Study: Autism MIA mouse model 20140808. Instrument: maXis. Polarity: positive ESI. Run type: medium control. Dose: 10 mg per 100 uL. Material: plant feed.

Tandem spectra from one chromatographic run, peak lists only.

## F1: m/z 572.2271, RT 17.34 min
(173.128,25%); (177.055,35%); (183.001,24%); (236.124,25%); (282.031,27%); (309.007,43%); (327.016,46%); (345.026,100%); (351.028,31%); (363.036,43%); (467.133,24%); (484.530,24%); (564.043,24%); (572.229,34%)

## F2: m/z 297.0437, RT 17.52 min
(97.032,23%); (174.027,29%); (194.909,33%); (202.123,23%); (207.033,22%); (207.082,24%); (234.932,22%); (236.035,28%); (268.069,24%); (271.060,100%); (272.069,35%); (275.027,27%); (288.092,24%); (295.193,32%)

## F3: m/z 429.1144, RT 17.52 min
(183.999,34%); (189.003,33%); (235.083,36%); (248.137,34%); (289.038,35%); (301.074,38%); (309.123,33%); (340.218,32%); (358.175,36%); (386.822,33%); (400.909,37%); (401.096,36%); (408.821,35%); (429.116,100%)

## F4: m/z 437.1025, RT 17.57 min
(153.020,28%); (250.953,17%); (270.144,18%); (273.075,49%); (278.920,16%); (283.108,17%); (311.074,56%); (315.096,18%); (332.811,18%); (376.118,19%); (378.871,22%); (396.877,19%); (417.157,20%); (437.109,100%)

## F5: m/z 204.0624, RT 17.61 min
(114.022,51%); (116.982,46%); (121.033,49%); (142.065,46%); (155.056,47%); (164.059,62%); (168.080,46%); (171.015,54%); (175.038,54%); (184.971,100%); (186.238,45%); (188.074,46%); (193.008,48%); (204.064,50%)

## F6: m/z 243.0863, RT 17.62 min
(83.117,35%); (118.015,35%); (166.088,35%); (170.064,35%); (184.969,35%); (186.126,36%); (194.059,45%); (194.910,40%); (211.097,37%); (215.039,44%); (221.925,41%); (223.941,43%); (230.930,63%); (243.089,100%)

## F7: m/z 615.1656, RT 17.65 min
(90.923,21%); (191.073,17%); (257.051,20%); (288.011,18%); (316.078,24%); (367.026,27%); (369.126,18%); (373.105,21%); (476.555,19%); (539.086,18%); (554.587,18%); (593.180,23%); (600.274,17%); (615.166,100%)

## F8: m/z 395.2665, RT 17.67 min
(150.089,15%); (174.108,13%); (177.057,13%); (178.123,100%); (179.127,18%); (202.124,24%); (205.098,14%); (271.065,19%); (318.108,13%); (354.886,20%); (359.260,15%); (374.655,13%); (377.894,14%); (393.263,17%)

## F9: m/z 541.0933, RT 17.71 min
(166.055,23%); (175.007,21%); (271.060,42%); (295.051,24%); (372.249,23%); (460.724,23%); (480.484,30%); (498.491,100%); (504.186,21%); (507.495,51%); (508.006,31%); (508.114,22%); (537.121,22%); (541.097,36%)

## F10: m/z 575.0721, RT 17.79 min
(123.061,21%); (145.027,27%); (177.054,100%); (189.027,22%); (228.975,21%); (271.055,30%); (295.119,22%); (331.072,24%); (356.059,22%); (434.404,20%); (462.481,21%); (465.128,28%); (487.529,21%); (490.815,27%)

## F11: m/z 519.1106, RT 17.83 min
(147.042,15%); (172.036,13%); (177.053,17%); (219.016,14%); (261.030,15%); (271.060,100%); (272.063,19%); (471.101,13%); (498.487,13%); (499.236,17%); (507.497,13%); (508.239,35%); (517.158,12%); (517.288,14%)

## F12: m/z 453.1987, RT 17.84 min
(119.048,24%); (145.029,23%); (147.043,100%); (271.061,33%); (289.157,48%); (307.168,29%); (336.121,23%); (385.864,23%); (398.182,26%); (414.857,27%); (424.131,23%); (434.118,26%); (443.203,24%); (453.193,34%)

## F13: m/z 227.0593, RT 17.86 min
(69.009,56%); (123.013,37%); (153.022,39%); (156.978,33%); (166.965,85%); (175.992,33%); (176.151,33%); (184.967,100%); (191.940,49%); (201.039,30%); (201.066,30%); (206.058,33%); (208.944,30%); (209.050,41%)

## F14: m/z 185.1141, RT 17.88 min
(88.948,43%); (106.975,32%); (120.956,31%); (132.045,40%); (133.960,31%); (133.979,70%); (142.979,37%); (145.954,48%); (156.974,34%); (159.971,33%); (163.119,32%); (166.960,31%); (172.967,36%); (185.116,100%)

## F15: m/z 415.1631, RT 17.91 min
(109.071,42%); (171.034,43%); (181.053,52%); (205.049,64%); (209.068,45%); (227.060,88%); (245.069,71%); (260.041,41%); (281.010,43%); (296.919,47%); (350.865,61%); (413.234,56%); (413.259,59%); (415.167,100%)

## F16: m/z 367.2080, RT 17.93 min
(131.087,31%); (149.079,31%); (163.998,31%); (175.038,42%); (177.056,100%); (181.046,50%); (196.974,37%); (207.061,52%); (237.007,77%); (269.090,31%); (328.702,34%); (352.917,31%); (353.130,32%); (367.207,97%)

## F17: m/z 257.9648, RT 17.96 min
(126.941,25%); (133.101,23%); (156.984,29%); (166.032,26%); (170.093,23%); (173.993,27%); (208.074,24%); (210.052,27%); (216.106,26%); (217.076,24%); (233.056,28%); (234.946,100%); (245.940,29%); (247.079,28%)

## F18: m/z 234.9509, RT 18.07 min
(94.040,19%); (114.947,24%); (149.059,17%); (159.024,21%); (182.927,17%); (184.046,18%); (198.930,31%); (202.073,22%); (209.056,21%); (216.940,29%); (217.148,18%); (223.061,19%); (233.080,22%); (234.953,100%)

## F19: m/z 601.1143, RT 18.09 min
(120.845,22%); (145.027,34%); (177.056,21%); (178.052,21%); (188.036,21%); (199.039,36%); (243.947,21%); (261.025,21%); (275.048,21%); (319.038,20%); (331.081,24%); (503.146,20%); (583.667,21%); (601.115,100%)

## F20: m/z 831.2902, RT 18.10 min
(166.098,15%); (250.049,14%); (332.166,14%); (353.082,14%); (437.098,14%); (463.187,23%); (534.647,14%); (553.171,15%); (613.119,14%); (677.923,16%); (712.022,14%); (735.798,17%); (765.489,16%); (831.294,100%)

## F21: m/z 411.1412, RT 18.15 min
(117.079,30%); (177.052,27%); (178.060,42%); (179.068,30%); (192.077,27%); (201.045,27%); (215.022,27%); (219.095,100%); (266.064,31%); (271.054,30%); (368.885,28%); (373.129,37%); (387.021,31%); (411.143,59%)

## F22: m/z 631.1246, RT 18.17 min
(171.074,21%); (177.053,54%); (198.055,20%); (198.986,20%); (237.002,21%); (275.040,18%); (344.295,18%); (363.085,19%); (409.130,21%); (516.189,21%); (534.188,18%); (547.096,19%); (629.175,19%); (631.126,100%)

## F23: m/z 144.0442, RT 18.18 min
(97.993,48%); (103.854,39%); (103.954,38%); (115.967,55%); (121.968,98%); (123.963,39%); (123.978,51%); (124.977,49%); (128.053,48%); (131.963,32%); (133.064,23%); (133.979,100%); (134.947,48%)

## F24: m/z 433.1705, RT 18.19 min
(133.062,25%); (144.023,22%); (171.050,22%); (177.062,27%); (207.068,23%); (226.882,28%); (271.066,27%); (272.067,24%); (305.831,22%); (311.372,24%); (331.220,21%); (372.181,22%); (391.078,24%); (433.172,100%)

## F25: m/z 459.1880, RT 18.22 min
(147.039,27%); (177.055,28%); (223.082,47%); (227.182,28%); (287.148,32%); (298.106,28%); (301.702,31%); (346.853,31%); (392.464,28%); (399.405,28%); (400.475,30%); (400.722,39%); (437.339,28%); (459.184,100%)

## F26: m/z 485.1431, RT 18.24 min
(137.058,14%); (165.062,14%); (255.065,100%); (256.068,59%); (314.851,19%); (350.873,23%); (359.121,15%); (368.882,27%); (374.824,14%); (410.833,15%); (446.168,16%); (446.861,26%); (483.136,17%); (483.174,17%)

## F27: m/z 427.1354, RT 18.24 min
(99.900,43%); (145.027,64%); (218.078,40%); (231.099,43%); (235.101,42%); (280.000,44%); (289.096,38%); (352.043,41%); (355.174,43%); (356.115,63%); (358.864,38%); (382.154,41%); (395.187,39%); (427.140,100%)

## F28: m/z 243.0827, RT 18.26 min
(147.041,46%); (148.060,55%); (156.983,50%); (172.088,49%); (182.941,44%); (194.067,50%); (201.033,55%); (202.022,45%); (205.046,45%); (205.828,50%); (220.955,45%); (221.930,46%); (230.932,100%); (239.934,81%)

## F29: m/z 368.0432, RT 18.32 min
(151.042,62%); (168.031,37%); (170.085,44%); (177.020,38%); (177.053,100%); (188.110,41%); (197.010,39%); (259.186,41%); (273.024,39%); (297.890,46%); (341.187,43%); (345.023,73%); (346.029,45%); (366.146,48%)

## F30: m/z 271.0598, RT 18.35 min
(98.977,100%); (111.981,38%); (114.062,38%); (152.953,34%); (167.007,37%); (168.047,40%); (182.036,39%); (213.915,47%); (228.076,42%); (240.077,62%); (243.072,51%); (250.101,36%); (260.911,56%); (271.059,62%)

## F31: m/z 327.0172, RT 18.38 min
(134.034,31%); (149.066,37%); (171.994,27%); (183.032,35%); (193.096,28%); (218.998,35%); (221.078,28%); (267.093,28%); (271.061,100%); (291.065,32%); (294.064,28%); (316.064,28%); (323.680,28%); (325.104,28%)

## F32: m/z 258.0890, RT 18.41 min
(137.060,42%); (146.059,25%); (149.067,27%); (154.957,29%); (182.100,25%); (198.936,37%); (200.944,28%); (208.077,27%); (216.947,35%); (218.034,29%); (234.951,100%); (235.095,30%); (240.078,44%); (248.128,33%)

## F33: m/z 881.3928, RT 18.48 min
(162.052,11%); (177.056,40%); (265.155,44%); (266.155,15%); (291.131,12%); (292.134,12%); (375.148,15%); (423.324,11%); (439.227,12%); (441.201,100%); (442.201,17%); (460.165,21%); (463.183,39%); (464.176,18%)

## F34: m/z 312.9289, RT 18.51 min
(136.065,37%); (152.049,35%); (230.906,37%); (247.107,41%); (251.025,39%); (269.922,47%); (276.909,100%); (283.061,43%); (283.884,42%); (287.920,55%); (294.919,78%); (295.928,73%); (296.220,42%); (304.115,49%)

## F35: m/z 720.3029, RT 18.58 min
(113.047,12%); (177.063,10%); (208.074,11%); (307.088,11%); (314.938,12%); (370.157,10%); (438.218,10%); (463.184,100%); (464.197,22%); (523.121,10%); (638.438,11%); (700.205,11%); (717.294,22%); (717.799,22%)

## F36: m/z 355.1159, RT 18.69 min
(177.052,54%); (177.084,52%); (180.018,55%); (212.921,78%); (231.011,48%); (248.942,61%); (258.929,100%); (263.149,58%); (269.919,54%); (310.906,48%); (312.908,51%); (323.099,47%); (338.890,52%); (346.094,56%)

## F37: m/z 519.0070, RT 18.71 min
(313.179,28%); (322.654,35%); (360.169,32%); (374.448,30%); (469.785,31%); (480.485,50%); (485.860,35%); (489.481,30%); (498.095,29%); (498.488,43%); (499.010,31%); (507.183,31%); (507.501,100%); (510.485,29%)

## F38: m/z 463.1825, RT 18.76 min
(129.068,20%); (156.150,22%); (215.048,27%); (263.084,20%); (275.975,21%); (283.958,19%); (327.884,22%); (399.989,19%); (425.117,20%); (425.245,22%); (443.190,25%); (444.678,21%); (461.243,20%); (463.181,100%)

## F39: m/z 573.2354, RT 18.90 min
(104.080,51%); (135.116,56%); (147.041,58%); (201.011,59%); (369.782,63%); (372.092,64%); (415.147,52%); (447.720,52%); (453.114,100%); (477.672,52%); (483.156,55%); (489.160,62%); (512.982,52%); (533.159,64%)

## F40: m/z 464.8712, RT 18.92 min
(95.060,54%); (119.054,54%); (146.066,59%); (285.358,48%); (341.871,53%); (356.221,49%); (356.656,49%); (358.010,49%); (359.132,52%); (429.868,63%); (432.486,49%); (443.102,48%); (447.867,67%); (463.180,100%)

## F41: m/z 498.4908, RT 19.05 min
(121.101,83%); (207.066,82%); (261.082,90%); (264.169,90%); (278.157,76%); (388.114,100%); (389.860,93%); (399.930,83%); (425.115,90%); (444.703,79%); (446.189,80%); (455.323,77%); (456.376,85%); (459.108,77%)

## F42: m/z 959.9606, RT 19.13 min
(225.074,36%); (233.154,45%); (279.106,51%); (371.111,31%); (376.047,31%); (449.355,31%); (458.323,49%); (503.422,31%); (561.854,33%); (697.982,31%); (800.326,31%); (853.516,34%); (897.182,38%); (959.968,100%)

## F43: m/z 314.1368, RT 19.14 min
(61.960,24%); (121.063,33%); (145.027,36%); (177.055,77%); (215.075,26%); (236.874,24%); (258.901,49%); (272.895,26%); (276.910,100%); (277.898,49%); (278.900,34%); (294.915,69%); (295.922,41%); (314.137,39%)

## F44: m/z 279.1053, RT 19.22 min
(155.011,24%); (156.075,26%); (177.049,30%); (198.936,42%); (207.045,26%); (213.942,26%); (218.942,39%); (230.934,32%); (234.955,39%); (236.950,100%); (248.934,29%); (249.144,29%); (261.152,24%); (277.136,40%)

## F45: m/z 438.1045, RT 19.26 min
(107.090,56%); (109.100,53%); (177.052,87%); (219.016,62%); (232.938,58%); (291.132,66%); (318.382,66%); (324.884,64%); (331.260,62%); (335.651,66%); (368.891,72%); (378.869,69%); (396.886,100%); (414.888,54%)

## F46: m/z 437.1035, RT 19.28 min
(177.057,100%); (177.081,37%); (286.861,29%); (287.202,30%); (314.855,29%); (347.126,29%); (358.232,28%); (360.857,38%); (368.877,34%); (386.898,28%); (389.020,29%); (395.179,29%); (419.169,32%); (437.104,63%)

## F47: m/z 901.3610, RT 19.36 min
(137.058,22%); (254.091,22%); (349.187,23%); (405.314,25%); (527.146,26%); (547.170,21%); (559.065,23%); (605.363,30%); (669.184,24%); (693.615,22%); (753.677,23%); (801.254,22%); (863.164,26%); (901.357,100%)

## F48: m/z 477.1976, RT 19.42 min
(200.932,15%); (203.914,16%); (269.057,15%); (306.071,15%); (335.090,14%); (365.142,14%); (458.673,15%); (459.167,46%); (459.261,14%); (459.669,22%); (467.189,14%); (468.172,42%); (468.676,31%); (477.198,100%)

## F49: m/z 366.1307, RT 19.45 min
(145.028,21%); (183.124,17%); (218.154,21%); (239.005,17%); (239.938,17%); (241.079,20%); (280.144,19%); (288.927,19%); (300.887,18%); (302.864,18%); (331.897,17%); (345.233,19%); (359.392,17%); (366.130,100%)

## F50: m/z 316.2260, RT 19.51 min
(124.906,36%); (204.136,31%); (204.878,30%); (218.159,36%); (219.016,31%); (230.929,28%); (251.921,28%); (256.764,30%); (260.177,29%); (268.978,31%); (277.931,29%); (296.912,46%); (302.110,31%); (316.228,100%)

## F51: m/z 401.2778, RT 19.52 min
(147.041,22%); (187.047,29%); (226.053,22%); (234.083,24%); (248.081,26%); (248.934,27%); (259.077,22%); (260.979,24%); (279.059,24%); (304.847,22%); (308.920,22%); (338.367,23%); (380.138,29%); (401.275,100%)

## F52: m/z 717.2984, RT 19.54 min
(109.030,53%); (199.859,52%); (239.058,46%); (245.039,48%); (248.049,55%); (355.095,51%); (375.187,51%); (458.731,54%); (467.226,52%); (497.077,82%); (555.281,58%); (673.750,61%); (691.323,57%); (717.307,100%)

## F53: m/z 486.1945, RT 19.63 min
(233.081,67%); (255.068,63%); (332.039,40%); (332.867,73%); (354.121,39%); (410.836,50%); (428.858,100%); (430.862,46%); (446.868,74%); (447.865,65%); (464.879,49%); (465.891,51%); (468.135,38%); (483.259,43%)

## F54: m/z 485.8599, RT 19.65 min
(147.118,34%); (251.037,40%); (327.956,33%); (350.881,35%); (392.831,44%); (401.072,42%); (410.886,37%); (446.859,42%); (464.872,100%); (469.160,35%); (476.864,35%); (481.138,38%); (481.313,33%); (483.200,34%)

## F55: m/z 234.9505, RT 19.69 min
(152.130,30%); (164.970,30%); (171.074,30%); (174.027,37%); (176.930,30%); (182.954,34%); (211.956,32%); (212.031,34%); (213.093,30%); (220.065,41%); (220.977,34%); (231.949,28%); (233.079,58%); (234.952,100%)

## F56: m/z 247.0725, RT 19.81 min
(139.047,51%); (169.036,53%); (187.066,54%); (191.940,53%); (192.914,51%); (197.020,54%); (200.945,60%); (210.044,56%); (213.938,55%); (221.929,74%); (222.921,65%); (224.027,53%); (230.931,100%); (232.131,52%)

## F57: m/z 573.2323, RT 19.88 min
(136.078,49%); (153.066,39%); (181.100,49%); (471.658,36%); (472.179,38%); (488.228,35%); (494.299,39%); (500.326,40%); (500.393,34%); (507.689,35%); (525.231,34%); (551.174,34%); (571.132,39%); (573.231,100%)

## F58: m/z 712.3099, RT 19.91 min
(197.038,36%); (255.018,37%); (357.059,36%); (388.150,45%); (459.243,42%); (467.271,42%); (514.272,38%); (539.249,38%); (539.743,37%); (627.278,55%); (636.266,38%); (700.293,59%); (709.291,47%); (712.316,100%)

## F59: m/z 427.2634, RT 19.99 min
(234.056,31%); (240.188,31%); (244.880,32%); (248.015,30%); (250.090,34%); (253.084,34%); (272.950,39%); (340.890,32%); (367.381,32%); (398.083,36%); (407.202,30%); (425.229,35%); (425.256,44%); (427.264,100%)

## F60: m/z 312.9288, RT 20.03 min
(53.050,31%); (220.933,30%); (256.044,28%); (258.894,49%); (265.082,32%); (267.913,30%); (275.103,27%); (276.902,100%); (279.118,47%); (280.030,31%); (285.939,32%); (293.095,39%); (294.917,69%); (296.193,29%)
